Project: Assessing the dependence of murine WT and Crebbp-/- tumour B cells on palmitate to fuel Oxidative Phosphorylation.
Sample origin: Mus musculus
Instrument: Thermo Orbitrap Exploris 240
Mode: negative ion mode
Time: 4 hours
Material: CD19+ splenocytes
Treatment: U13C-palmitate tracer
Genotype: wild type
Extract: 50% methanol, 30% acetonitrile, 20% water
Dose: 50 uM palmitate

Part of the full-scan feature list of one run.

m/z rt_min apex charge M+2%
301.023 8.42 3.4e4 - -
681.204 8.42 3.4e4 - -
684.214 8.42 3.2e4 - -
343.118 8.43 6.5e5 1 4
288.053 8.43 6.4e5 - -
88.040 8.43 5.9e5 - -
291.063 8.43 5.4e5 - -
345.125 8.43 3.3e5 - -
90.047 8.43 1.9e5 - -
445.079 8.43 1.3e5 - -
446.082 8.43 1.1e5 - -
498.137 8.43 1.1e5 - -
501.147 8.43 8.7e4 - -
447.086 8.43 8.6e4 - -
443.073 8.43 7.5e4 - -
499.140 8.43 6.8e4 - -
303.024 8.43 6.5e4 - -
439.062 8.43 6.3e4 - -
554.206 8.43 5.6e4 1 -
502.151 8.43 5.3e4 - -
156.030 8.43 4.6e4 - -
441.069 8.43 4.5e4 - -
265.068 8.43 4.0e4 - -
524.133 8.43 3.9e4 - -
304.027 8.43 3.6e4 - -
268.078 8.43 3.6e4 - -
503.154 8.43 3.6e4 - -
449.092 8.43 3.5e4 - -
159.030 8.43 3.4e4 - -
437.055 8.43 3.3e4 - -
346.128 8.45 2.2e5 1 -
444.076 8.45 1.3e5 - -
500.144 8.45 9.3e4 - -
442.069 8.45 9.1e4 - -
91.050 8.45 7.7e4 - -
157.022 8.45 7.6e4 - -
273.883 8.45 7.5e4 - -
117.010 8.45 7.0e4 - -
448.089 8.45 6.4e4 - -
100.934 8.45 6.0e4 - -
144.979 8.45 5.4e4 - -
232.959 8.45 5.3e4 - -
290.047 8.45 4.0e4 - -
307.037 8.45 4.0e4 - -
156.019 8.46 1.1e5 - -
309.031 8.46 8.6e4 - -
311.038 8.46 8.5e4 - -
236.004 8.46 6.6e4 - -
522.126 8.46 6.1e4 - -
520.119 8.46 6.0e4 - -
523.129 8.46 5.1e4 - -
132.034 8.46 5.1e4 - -
310.035 8.46 5.1e4 - -
306.025 8.46 4.5e4 - -
303.015 8.46 4.3e4 - -
135.045 8.46 3.6e4 - -
172.010 8.46 3.4e4 - -
241.144 8.46 3.2e4 - -
154.012 8.48 2.3e5 - -
155.016 8.48 8.9e4 - -
312.042 8.48 7.5e4 - -
313.045 8.48 5.3e4 - -
251.989 8.48 4.1e4 - -
556.212 8.48 3.5e4 - -
169.986 8.48 3.3e4 - -
187.988 8.50 8.7e4 - -
186.041 8.50 4.4e4 - -
163.015 8.50 4.1e4 - -
521.123 8.50 3.9e4 - -
349.120 8.50 3.3e4 - -
305.995 8.51 1.8e5 1 -
365.100 8.51 1.3e5 - -
308.002 8.51 7.6e4 - -
367.107 8.51 6.8e4 - -
196.011 8.51 5.0e4 - -
227.980 8.51 4.7e4 - -
189.994 8.51 4.6e4 - -
197.015 8.51 4.3e4 - -
130.087 8.51 4.2e4 - -
343.056 8.51 4.0e4 - -
384.976 8.51 4.0e4 - -
195.008 8.51 4.0e4 - -
368.110 8.51 3.4e4 - -
172.958 8.53 6.9e5 - -
194.005 8.53 1.2e5 - -
385.979 8.53 6.0e4 - -
366.103 8.53 5.7e4 - -
259.976 8.53 4.5e4 - -
309.006 8.53 3.9e4 - -
192.911 8.54 3.9e5 - -
273.883 8.54 3.8e5 - -
334.126 8.54 1.9e5 1 -
383.973 8.56 1.4e5 - -
78.919 8.56 4.0e4 - -
197.958 8.56 3.9e4 - -
147.030 8.57 4.3e5 - -
77.970 8.57 3.2e4 - -
312.972 8.59 5.3e4 - -
382.995 8.59 3.6e4 - -
354.994 8.61 1.3e5 - -
210.932 8.61 7.4e4 - -
94.983 8.61 3.8e4 - -
352.997 8.62 2.2e5 - -
356.992 8.62 8.4e4 - -
181.014 8.62 5.0e4 - -
195.051 8.62 3.3e4 - -
95.980 8.64 2.4e5 - -
208.935 8.64 1.9e5 - -
96.977 8.64 1.6e5 - -
286.912 8.64 7.8e4 - -
171.006 8.64 7.2e4 - -
364.985 8.64 4.2e4 - -
184.968 8.64 4.1e4 - -
193.014 8.64 4.0e4 - -
335.902 8.64 3.9e4 - -
298.914 8.65 8.5e4 - -
288.058 8.65 4.4e4 - -
311.902 8.65 4.3e4 - -
76.970 8.67 4.7e5 - -
558.064 8.67 1.3e5 1 -
198.954 8.67 1.2e5 - -
235.954 8.68 1.5e5 - -
124.007 8.68 3.6e4 - -
487.100 8.68 3.5e4 - -
166.015 8.70 3.7e5 1 -
292.891 8.70 1.7e5 - -
122.025 8.70 1.4e5 - -
165.058 8.70 1.0e5 - -
229.083 8.70 6.1e4 - -
470.009 8.70 4.5e4 - -
266.038 8.70 4.3e4 - -
377.983 8.70 3.9e4 - -
288.909 8.70 3.5e4 - -
410.042 8.70 3.2e4 - -
174.955 8.72 2.9e5 - -
276.932 8.72 1.4e5 - -
336.898 8.72 1.3e5 1 -
233.924 8.72 1.3e5 - -
250.037 8.72 1.1e5 - -
155.947 8.72 8.0e4 - -
170.102 8.72 4.8e4 - -
134.895 8.73 2.0e5 - -
100.986 8.73 1.4e5 - -
355.098 8.73 8.5e4 - -
118.927 8.73 7.3e4 - -
105.936 8.73 5.9e4 - -
290.894 8.73 4.4e4 - -
284.053 8.73 3.9e4 - -
412.074 8.73 3.5e4 - -
173.957 8.75 4.3e5 1 4
377.142 8.75 1.3e5 - -
313.931 8.75 1.2e5 - -
312.011 8.75 1.2e5 - -
258.921 8.75 9.8e4 - -
234.921 8.75 9.5e4 - -
134.047 8.75 6.1e4 - -
366.035 8.75 4.8e4 - -
262.907 8.75 4.8e4 - -
286.014 8.75 3.8e4 - -
323.029 8.76 1.4e5 1 -
293.891 8.76 3.8e4 - -
192.911 8.78 3.4e5 - -
117.929 8.78 3.3e5 - -
273.883 8.78 2.5e5 - -
350.860 8.78 2.4e5 1 -
123.946 8.78 1.7e5 - -
114.934 8.78 1.4e5 - -
196.903 8.78 1.4e5 - -
274.881 8.78 8.9e4 - -
270.889 8.78 8.4e4 - -
196.905 8.78 7.1e4 - -
370.869 8.78 6.0e4 - -
176.895 8.78 5.3e4 - -
234.932 8.78 4.0e4 - -
421.168 8.78 3.8e4 - -
310.902 8.81 2.0e5 - -
149.037 8.81 6.5e4 - -
240.022 8.81 4.6e4 - -
150.040 8.81 3.2e4 - -
606.074 8.83 7.2e5 1 -
608.081 8.83 4.4e5 1 13
628.057 8.83 1.4e5 1 65
406.902 8.83 9.9e4 - -
239.017 8.83 9.6e4 - -
222.915 8.83 9.5e4 - -
148.033 8.83 5.1e4 - -
320.895 8.83 4.0e4 - -
261.132 8.83 3.7e4 - -
303.537 8.83 3.6e4 - -
411.090 8.84 7.5e4 - -
188.939 8.84 6.3e4 - -
302.534 8.84 6.2e4 - -
358.880 8.84 4.5e4 - -
151.043 8.84 3.8e4 - -
343.063 8.86 2.0e5 - -
134.973 8.86 4.5e4 - -
650.039 8.86 4.3e4 - -
250.948 8.86 4.0e4 - -
144.975 8.86 3.3e4 - -
228.932 8.87 8.6e4 - -
